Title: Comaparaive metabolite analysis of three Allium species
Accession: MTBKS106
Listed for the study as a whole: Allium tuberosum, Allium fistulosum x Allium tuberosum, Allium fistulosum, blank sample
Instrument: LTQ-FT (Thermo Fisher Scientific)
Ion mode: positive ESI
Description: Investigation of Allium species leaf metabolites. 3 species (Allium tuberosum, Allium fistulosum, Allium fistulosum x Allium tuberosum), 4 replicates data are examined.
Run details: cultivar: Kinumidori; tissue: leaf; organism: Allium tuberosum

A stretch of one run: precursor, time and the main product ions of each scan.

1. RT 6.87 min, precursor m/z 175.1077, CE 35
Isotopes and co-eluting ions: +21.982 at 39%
# intense [>30%]
112.062 / 129.103
# moderate [10-30%]
157.133

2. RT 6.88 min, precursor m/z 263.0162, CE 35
# intense [>30%]
217.142 / 245.076
# moderate [10-30%]
227.008 / 227.998
# faint [<10%]
130.018 / 148.105 / 185.092 / 199.112 / 203.192

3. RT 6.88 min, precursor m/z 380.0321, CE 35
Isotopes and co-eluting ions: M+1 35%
# intense [>30%]
311.982
# moderate [10-30%]
311.123

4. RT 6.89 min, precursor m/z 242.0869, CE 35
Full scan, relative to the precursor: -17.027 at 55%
# intense [>30%]
168.034 / 196.250 / 212.109 / 224.167
# moderate [10-30%]
116.140 / 129.906 / 156.034 / 169.083 / 186.064 / 193.986 / 206.183 / 209.934 / 214.196 / 224.981

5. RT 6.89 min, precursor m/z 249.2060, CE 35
# intense [>30%]
231.148
# moderate [10-30%]
148.171 / 173.082 / 203.135 / 204.943 / 214.081 / 221.130 / 232.150
# faint [<10%]
129.946 / 169.860 / 186.989 / 206.054 / 213.229 / 222.997

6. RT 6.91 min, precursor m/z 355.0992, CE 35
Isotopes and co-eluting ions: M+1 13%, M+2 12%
# intense [>30%]
178.030

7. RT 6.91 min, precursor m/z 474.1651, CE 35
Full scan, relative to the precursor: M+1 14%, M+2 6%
# intense [>30%]
178.091
# moderate [10-30%]
455.991
# faint [<10%]
359.352 / 410.268 / 429.235 / 455.098 / 457.053

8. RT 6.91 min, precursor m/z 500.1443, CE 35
# intense [>30%]
178.123
# moderate [10-30%]
323.176
# faint [<10%]
337.928 / 369.071 / 394.025 / 409.957 / 464.016 / 481.425 / 482.230

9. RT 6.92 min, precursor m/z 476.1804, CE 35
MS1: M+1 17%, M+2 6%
# intense [>30%]
178.034
# faint [<10%]
345.160 / 458.192

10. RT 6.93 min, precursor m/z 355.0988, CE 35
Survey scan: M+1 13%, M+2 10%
# intense [>30%]
178.021

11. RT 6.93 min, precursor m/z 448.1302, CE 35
# intense [>30%]
217.174 / 271.086 / 317.202 / 413.255 / 429.483 / 430.211
# moderate [10-30%]
180.134 / 194.948 / 282.039 / 301.227 / 315.353 / 328.719 / 377.314 / 431.344

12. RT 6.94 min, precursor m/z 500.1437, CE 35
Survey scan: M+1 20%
# intense [>30%]
178.089
# moderate [10-30%]
323.100
# faint [<10%]
338.016 / 394.067 / 481.261 / 482.301

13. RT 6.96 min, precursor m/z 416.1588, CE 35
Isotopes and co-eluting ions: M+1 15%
# intense [>30%]
177.862 / 288.275 / 301.140 / 327.219 / 328.162 / 336.313 / 398.186 / 399.327
# moderate [10-30%]
175.149 / 254.154 / 283.104 / 316.146 / 356.305 / 377.317

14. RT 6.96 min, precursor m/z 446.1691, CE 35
# intense [>30%]
178.125 / 260.239 / 402.259 / 427.408 / 429.758
# moderate [10-30%]
152.147 / 245.281 / 283.190 / 284.272 / 317.339 / 323.921 / 386.388 / 409.827 / 428.294

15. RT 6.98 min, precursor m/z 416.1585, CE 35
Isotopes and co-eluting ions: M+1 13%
# intense [>30%]
282.265 / 384.225 / 398.137 / 399.079
# moderate [10-30%]
227.937 / 254.136 / 286.778 / 299.292 / 328.047 / 329.158 / 341.377 / 354.193 / 371.348 / 385.890

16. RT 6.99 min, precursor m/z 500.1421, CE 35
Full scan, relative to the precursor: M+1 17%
# intense [>30%]
178.044 / 323.047
# moderate [10-30%]
338.147 / 394.024 / 409.977 / 482.123
# faint [<10%]
292.856 / 324.086 / 366.020 / 367.969 / 369.141 / 410.956 / 436.269 / 481.262

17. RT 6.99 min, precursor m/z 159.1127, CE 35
# intense [>30%]
115.008 / 141.071
# moderate [10-30%]
97.110 / 113.132 / 126.893
# faint [<10%]
77.107 / 124.038 / 129.044 / 130.099 / 137.160 / 141.988 / 144.147 / 150.161

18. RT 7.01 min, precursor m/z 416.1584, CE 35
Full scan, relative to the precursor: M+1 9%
# intense [>30%]
301.162 / 302.035 / 327.985 / 370.037 / 384.268
# moderate [10-30%]
268.903 / 327.082 / 329.233 / 372.064 / 387.083 / 388.199 / 397.150 / 397.911 / 399.024

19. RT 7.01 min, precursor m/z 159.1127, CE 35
# intense [>30%]
141.128
# moderate [10-30%]
96.996 / 115.048 / 116.098 / 131.079
# faint [<10%]
99.087 / 117.122 / 127.029

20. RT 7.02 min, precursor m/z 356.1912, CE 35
# intense [>30%]
118.064
# moderate [10-30%]
160.076 / 176.097 / 194.177 / 338.112
# faint [<10%]
132.091 / 178.066 / 179.068 / 267.001 / 268.071

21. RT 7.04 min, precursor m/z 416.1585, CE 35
# intense [>30%]
216.104 / 328.052 / 384.253 / 398.253
# moderate [10-30%]
217.245 / 301.148 / 301.992 / 330.859 / 344.316 / 355.418 / 369.917 / 374.932 / 381.239 / 406.719

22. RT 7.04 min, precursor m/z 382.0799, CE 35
# intense [>30%]
178.014 / 313.918
# moderate [10-30%]
313.073 / 364.135
# faint [<10%]
291.936 / 312.054

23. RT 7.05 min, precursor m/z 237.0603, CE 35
# intense [>30%]
86.085 / 87.089 / 166.069
# faint [<10%]
167.057 / 219.168

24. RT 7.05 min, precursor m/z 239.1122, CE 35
# intense [>30%]
144.970 / 162.891
# moderate [10-30%]
193.163 / 203.067 / 221.036
# faint [<10%]
127.093 / 133.003 / 151.198 / 155.073 / 184.857 / 194.072 / 195.205 / 222.141

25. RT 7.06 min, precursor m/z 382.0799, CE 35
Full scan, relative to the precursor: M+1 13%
# intense [>30%]
178.053 / 313.956
# faint [<10%]
292.027 / 313.181 / 363.943

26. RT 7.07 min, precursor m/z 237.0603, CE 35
# intense [>30%]
166.075
# moderate [10-30%]
167.141 / 204.867
# faint [<10%]
151.092 / 177.126 / 191.082 / 219.066 / 221.236

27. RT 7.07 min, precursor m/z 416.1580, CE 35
# intense [>30%]
310.131 / 326.235 / 328.007 / 384.286 / 398.048 / 398.905
# moderate [10-30%]
178.068 / 254.086 / 284.199 / 293.204 / 344.850 / 347.911 / 354.108 / 402.206

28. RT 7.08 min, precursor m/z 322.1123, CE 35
# intense [>30%]
118.070 / 277.908

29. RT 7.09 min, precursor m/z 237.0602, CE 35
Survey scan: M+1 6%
# intense [>30%]
86.083 / 87.099 / 166.107
# moderate [10-30%]
186.958
# faint [<10%]
151.120 / 167.218 / 177.105 / 219.024

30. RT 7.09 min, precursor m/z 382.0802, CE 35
# intense [>30%]
178.015 / 314.056
# faint [<10%]
291.934 / 313.172

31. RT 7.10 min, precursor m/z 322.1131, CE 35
# intense [>30%]
118.100
# moderate [10-30%]
277.933

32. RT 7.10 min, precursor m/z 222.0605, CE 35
# intense [>30%]
186.930
# moderate [10-30%]
204.071 / 204.980
# faint [<10%]
113.073 / 169.028

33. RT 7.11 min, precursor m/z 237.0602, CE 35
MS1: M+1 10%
# intense [>30%]
186.829 / 204.928
# moderate [10-30%]
166.086 / 204.199
# faint [<10%]
113.124 / 177.119 / 219.063

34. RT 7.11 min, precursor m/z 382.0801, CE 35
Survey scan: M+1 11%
# intense [>30%]
178.087 / 313.991
# moderate [10-30%]
313.157
# faint [<10%]
292.051 / 363.939

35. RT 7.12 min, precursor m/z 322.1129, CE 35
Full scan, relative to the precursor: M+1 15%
# intense [>30%]
277.976
# faint [<10%]
172.135 / 304.301 / 312.862

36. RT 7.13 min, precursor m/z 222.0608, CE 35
# intense [>30%]
186.924
# moderate [10-30%]
113.049 / 204.151 / 204.960
# faint [<10%]
169.074

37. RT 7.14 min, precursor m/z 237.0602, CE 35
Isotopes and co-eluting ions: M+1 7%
# intense [>30%]
166.110 / 186.893
# moderate [10-30%]
113.030 / 167.159 / 168.985 / 219.005
# faint [<10%]
151.173 / 177.082 / 190.960 / 221.250

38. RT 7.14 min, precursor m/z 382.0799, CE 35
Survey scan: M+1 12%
# intense [>30%]
177.991 / 313.977
# moderate [10-30%]
313.152
# faint [<10%]
291.978

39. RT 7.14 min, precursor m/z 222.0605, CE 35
# intense [>30%]
186.829
# moderate [10-30%]
204.035 / 204.902
# faint [<10%]
113.051 / 152.117 / 169.069

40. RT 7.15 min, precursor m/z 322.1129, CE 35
# intense [>30%]
118.043
# moderate [10-30%]
278.031

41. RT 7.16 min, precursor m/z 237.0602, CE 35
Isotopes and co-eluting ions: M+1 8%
# intense [>30%]
87.109 / 166.172 / 186.799
# moderate [10-30%]
169.055
# faint [<10%]
151.147 / 177.101 / 219.141 / 221.102

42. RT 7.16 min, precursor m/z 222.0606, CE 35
# intense [>30%]
186.876
# moderate [10-30%]
204.002 / 204.888
# faint [<10%]
113.133 / 169.075

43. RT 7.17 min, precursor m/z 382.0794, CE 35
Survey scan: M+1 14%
# intense [>30%]
178.066 / 314.048
# moderate [10-30%]
313.141
# faint [<10%]
291.910 / 312.163

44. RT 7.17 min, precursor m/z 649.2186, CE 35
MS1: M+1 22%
# intense [>30%]
516.463 / 587.032 / 631.000
# moderate [10-30%]
368.933 / 444.951 / 446.390 / 456.717 / 474.982 / 484.399 / 554.166 / 557.065 / 557.724 / 589.530 / 613.529

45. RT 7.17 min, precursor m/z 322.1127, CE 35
# intense [>30%]
118.093
# moderate [10-30%]
278.002

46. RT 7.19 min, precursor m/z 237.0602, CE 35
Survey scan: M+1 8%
# intense [>30%]
86.093 / 87.102 / 186.795 / 204.817
# moderate [10-30%]
166.212 / 204.161
# faint [<10%]
113.126 / 169.099 / 177.107

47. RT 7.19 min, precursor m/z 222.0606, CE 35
# intense [>30%]
186.828
# moderate [10-30%]
203.998 / 204.872
# faint [<10%]
113.086 / 169.131

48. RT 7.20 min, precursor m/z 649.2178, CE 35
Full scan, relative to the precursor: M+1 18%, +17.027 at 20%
# intense [>30%]
285.213 / 307.341 / 319.135 / 325.014 / 326.853 / 345.155 / 401.173 / 444.977 / 458.706 / 537.157 / 538.746 / 557.339 / 586.910 / 630.993

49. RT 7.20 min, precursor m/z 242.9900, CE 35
# intense [>30%]
225.194
# moderate [10-30%]
196.183 / 200.854 / 201.969 / 211.199 / 219.978 / 225.977
# faint [<10%]
108.947 / 129.166 / 155.987 / 172.019 / 185.194 / 198.122 / 224.056

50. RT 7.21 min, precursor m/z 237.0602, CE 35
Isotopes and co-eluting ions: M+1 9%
# intense [>30%]
86.080 / 87.102 / 186.791 / 204.195 / 204.962
# moderate [10-30%]
166.118
# faint [<10%]
113.153 / 167.211 / 169.081

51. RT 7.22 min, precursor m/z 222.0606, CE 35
# intense [>30%]
186.839
# moderate [10-30%]
204.148 / 204.979
# faint [<10%]
113.037 / 152.075 / 169.026

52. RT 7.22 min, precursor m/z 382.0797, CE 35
# intense [>30%]
178.084 / 313.935
# moderate [10-30%]
312.926
# faint [<10%]
311.929

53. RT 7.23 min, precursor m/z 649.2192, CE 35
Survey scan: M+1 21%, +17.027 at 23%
# intense [>30%]
306.995 / 325.363 / 365.026 / 444.794 / 456.321 / 457.239 / 458.777 / 557.121 / 631.177
# moderate [10-30%]
322.396 / 326.815 / 454.869 / 469.099 / 539.531

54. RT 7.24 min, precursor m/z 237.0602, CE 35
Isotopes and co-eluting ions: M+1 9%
# intense [>30%]
186.829 / 204.813
# moderate [10-30%]
166.143 / 204.203
# faint [<10%]
113.065 / 177.150

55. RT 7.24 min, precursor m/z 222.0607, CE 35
# intense [>30%]
186.806
# moderate [10-30%]
204.115 / 204.876
# faint [<10%]
113.067 / 169.072

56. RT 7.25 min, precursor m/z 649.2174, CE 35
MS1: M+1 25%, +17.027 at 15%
# intense [>30%]
324.868 / 326.677 / 441.008 / 499.349 / 537.086 / 556.964 / 587.063 / 630.986
# moderate [10-30%]
255.014 / 352.245 / 437.097 / 519.010 / 571.096 / 573.157

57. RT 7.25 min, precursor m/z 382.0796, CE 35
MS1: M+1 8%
# intense [>30%]
178.064 / 313.148 / 313.985
# moderate [10-30%]
311.979

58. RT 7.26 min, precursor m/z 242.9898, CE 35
# intense [>30%]
196.815 / 202.032 / 225.104
# moderate [10-30%]
173.088 / 199.025 / 201.148 / 206.941
# faint [<10%]
145.012 / 154.963 / 159.161 / 169.110 / 179.132 / 214.254 / 224.049

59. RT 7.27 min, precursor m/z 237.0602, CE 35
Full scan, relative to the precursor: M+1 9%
# intense [>30%]
86.113 / 87.086 / 204.778
# moderate [10-30%]
166.155 / 186.984 / 204.108
# faint [<10%]
169.144 / 177.130

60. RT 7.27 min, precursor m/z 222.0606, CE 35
# intense [>30%]
186.903
# moderate [10-30%]
204.087 / 204.940
# faint [<10%]
113.050 / 169.042

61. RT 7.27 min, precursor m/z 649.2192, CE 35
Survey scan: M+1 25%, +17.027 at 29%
# intense [>30%]
327.357 / 368.300 / 445.061 / 456.896 / 458.798 / 556.894 / 587.221 / 592.369 / 630.928
# moderate [10-30%]
324.779 / 447.264 / 475.057 / 516.393 / 572.951

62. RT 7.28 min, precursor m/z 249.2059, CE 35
# intense [>30%]
115.094 / 173.074
# moderate [10-30%]
117.119
# faint [<10%]
101.094 / 175.151 / 205.046 / 231.105

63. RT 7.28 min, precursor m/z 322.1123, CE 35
# intense [>30%]
118.082 / 278.050
# faint [<10%]
304.115

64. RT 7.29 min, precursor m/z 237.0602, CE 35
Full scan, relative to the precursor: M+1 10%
# intense [>30%]
86.088 / 166.159
# faint [<10%]
151.123 / 167.206 / 177.041 / 219.185

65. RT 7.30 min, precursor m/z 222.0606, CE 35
# intense [>30%]
186.819
# moderate [10-30%]
204.820
# faint [<10%]
113.026 / 152.177 / 169.012 / 203.960

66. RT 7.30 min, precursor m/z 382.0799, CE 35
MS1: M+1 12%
# intense [>30%]
313.981
# moderate [10-30%]
178.093 / 313.015
# faint [<10%]
312.057

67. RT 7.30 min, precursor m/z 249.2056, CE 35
# intense [>30%]
173.092
# moderate [10-30%]
115.013 / 117.017
# faint [<10%]
101.037 / 174.952 / 205.161 / 230.992

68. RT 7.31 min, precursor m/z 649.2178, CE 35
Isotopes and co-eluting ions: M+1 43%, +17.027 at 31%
# intense [>30%]
285.183 / 444.896 / 458.883 / 474.746 / 497.081 / 516.689 / 518.888 / 538.124 / 563.632 / 580.450 / 586.775 / 630.728 / 631.331
# moderate [10-30%]
558.929

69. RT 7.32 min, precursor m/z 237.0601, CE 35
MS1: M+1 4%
# intense [>30%]
86.121 / 166.144
# faint [<10%]
167.176 / 218.952

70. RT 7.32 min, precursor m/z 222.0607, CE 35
# intense [>30%]
186.801
# moderate [10-30%]
204.001 / 204.776
# faint [<10%]
112.998 / 152.162 / 169.044

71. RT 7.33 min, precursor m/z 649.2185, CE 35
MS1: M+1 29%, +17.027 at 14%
# intense [>30%]
326.727 / 343.105 / 405.178 / 445.033 / 458.913 / 463.193 / 479.277 / 494.426 / 514.675 / 537.255 / 556.776 / 630.821 / 632.211
# moderate [10-30%]
579.905

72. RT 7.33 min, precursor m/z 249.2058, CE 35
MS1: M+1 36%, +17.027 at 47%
# intense [>30%]
114.985 / 173.095
# moderate [10-30%]
117.004 / 230.982
# faint [<10%]
175.056 / 203.067 / 205.032

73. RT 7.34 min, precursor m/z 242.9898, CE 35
# intense [>30%]
197.122 / 202.024 / 225.085
# moderate [10-30%]
84.013 / 128.171 / 196.147 / 200.169 / 215.126
# faint [<10%]
144.088 / 145.080 / 178.136 / 179.182 / 186.108 / 220.036

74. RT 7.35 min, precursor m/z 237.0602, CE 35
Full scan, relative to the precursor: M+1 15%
# intense [>30%]
87.109 / 166.175
# moderate [10-30%]
167.214
# faint [<10%]
151.155 / 191.008 / 205.058 / 218.994 / 221.182

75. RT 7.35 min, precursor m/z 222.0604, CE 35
# intense [>30%]
186.959
# moderate [10-30%]
169.013 / 204.055 / 204.943
# faint [<10%]
113.119 / 152.141

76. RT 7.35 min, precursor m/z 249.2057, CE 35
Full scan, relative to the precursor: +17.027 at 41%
# intense [>30%]
172.995
# moderate [10-30%]
117.052
# faint [<10%]
101.025 / 174.972 / 231.179

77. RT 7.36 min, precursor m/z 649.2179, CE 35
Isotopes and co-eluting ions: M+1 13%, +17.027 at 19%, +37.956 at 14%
# intense [>30%]
254.964 / 322.679 / 324.986 / 444.793 / 458.299 / 516.716 / 533.289 / 556.894 / 579.969 / 586.893 / 619.873 / 630.999 / 639.967
# moderate [10-30%]
440.796

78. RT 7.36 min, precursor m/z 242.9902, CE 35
# intense [>30%]
197.102 / 201.960 / 224.072 / 225.161
# faint [<10%]
124.061 / 128.149 / 168.102 / 171.105 / 180.919 / 200.995 / 207.111 / 213.014 / 219.811 / 226.100

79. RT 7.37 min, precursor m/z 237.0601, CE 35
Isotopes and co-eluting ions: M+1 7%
# intense [>30%]
166.091
# moderate [10-30%]
167.175
# faint [<10%]
151.160 / 177.115 / 180.180 / 191.137 / 204.906 / 216.139 / 219.087 / 221.005

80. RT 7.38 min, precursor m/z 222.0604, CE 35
# intense [>30%]
186.826
# moderate [10-30%]
204.061 / 205.005
# faint [<10%]
113.076 / 152.034 / 169.100

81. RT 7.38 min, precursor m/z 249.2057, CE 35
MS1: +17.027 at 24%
# intense [>30%]
173.142
# moderate [10-30%]
117.111
# faint [<10%]
101.033 / 175.144 / 231.020

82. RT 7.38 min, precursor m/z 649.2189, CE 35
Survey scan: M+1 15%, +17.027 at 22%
# intense [>30%]
306.784 / 365.169 / 374.402 / 421.190 / 437.168 / 458.781 / 462.886 / 474.960 / 509.347 / 574.711 / 592.839 / 628.839 / 630.809 / 632.849

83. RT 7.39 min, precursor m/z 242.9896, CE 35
# intense [>30%]
197.223 / 201.962 / 225.164
# moderate [10-30%]
129.106
# faint [<10%]
126.102 / 169.157 / 170.991 / 178.985 / 198.209 / 198.904 / 206.943 / 214.841 / 224.206 / 227.204

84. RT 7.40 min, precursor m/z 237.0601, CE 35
# intense [>30%]
166.101
# moderate [10-30%]
151.077 / 204.766
# faint [<10%]
167.121 / 177.122 / 179.139 / 180.159 / 186.966 / 191.059 / 219.115 / 221.213

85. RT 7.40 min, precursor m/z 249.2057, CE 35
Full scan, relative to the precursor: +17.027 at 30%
# intense [>30%]
115.059 / 173.060
# moderate [10-30%]
117.160
# faint [<10%]
101.113 / 175.057 / 204.910 / 231.013

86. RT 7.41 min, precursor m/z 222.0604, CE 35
# intense [>30%]
186.923
# moderate [10-30%]
204.017 / 204.900
# faint [<10%]
112.998 / 152.110 / 169.042

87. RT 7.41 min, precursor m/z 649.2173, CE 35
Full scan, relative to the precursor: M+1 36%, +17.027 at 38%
# intense [>30%]
255.027 / 285.256 / 327.013 / 423.835 / 457.215 / 476.260 / 514.040 / 570.742 / 574.726 / 611.424 / 613.431 / 621.277 / 630.698 / 631.369

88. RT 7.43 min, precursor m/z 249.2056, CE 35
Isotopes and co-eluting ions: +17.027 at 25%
# intense [>30%]
114.961 / 173.187
# moderate [10-30%]
116.982 / 230.870
# faint [<10%]
101.088 / 175.074 / 205.121

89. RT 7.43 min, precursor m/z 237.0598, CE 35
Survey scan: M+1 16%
# intense [>30%]
86.089 / 87.107 / 166.108
# faint [<10%]
151.127 / 167.169 / 219.038

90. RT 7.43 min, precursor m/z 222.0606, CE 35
# intense [>30%]
187.058
# moderate [10-30%]
113.080 / 152.128 / 169.104 / 204.104 / 204.879

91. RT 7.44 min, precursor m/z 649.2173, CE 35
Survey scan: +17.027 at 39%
# intense [>30%]
326.700 / 394.907 / 506.244 / 587.206 / 588.808 / 631.269
# moderate [10-30%]
272.789 / 302.341 / 494.676 / 515.154 / 516.804 / 557.267 / 603.227 / 622.352
